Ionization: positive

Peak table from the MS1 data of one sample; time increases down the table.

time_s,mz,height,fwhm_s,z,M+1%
929,730.724,1.4e1,3,-,-
929,273.162,1.4e1,6,-,-
929,486.501,1.2e1,6,-,-
929,524.520,4.8e1,5,-,-
929,680.711,2.2e1,4,-,-
929,505.261,2.1e1,7,-,-
929,670.615,1.7e1,5,-,-
929,314.270,1.4e1,5,-,-
929,241.888,1.4e1,6,-,-
929,384.288,1.4e1,4,-,-
929,497.492,1.3e1,4,-,-
930,676.675,3.5e1,6,-,-
930,427.303,3.4e1,5,-,-
930,591.575,3.3e1,6,-,-
930,642.599,2.6e1,5,-,-
930,555.563,2.6e1,10,-,-
930,567.560,2.5e1,9,-,-
930,100.957,2.1e1,6,-,-
930,528.546,2.0e1,5,-,-
930,244.886,1.9e1,6,-,-
930,301.147,1.7e1,6,-,-
930,726.695,1.4e1,3,-,-
930,215.122,1.3e1,4,-,-
930,637.643,3.3e1,4,-,-
930,563.533,2.7e1,7,-,-
930,623.628,2.5e1,8,-,-
930,569.587,2.1e1,9,-,-
930,273.166,2.0e1,6,-,-
930,521.493,1.3e1,4,-,-
931,620.598,4.4e1,3,-,-
931,618.587,4.2e1,9,-,-
931,650.646,3.7e1,6,-,-
931,572.517,2.6e1,21,-,-
931,555.573,2.5e1,8,-,-
931,583.602,2.3e1,5,-,-
931,580.574,5.2e1,15,-,-
931,588.546,3.9e1,8,1,51
931,607.587,2.6e1,5,-,-
931,515.353,2.5e1,4,-,-
931,629.583,1.7e1,7,-,-
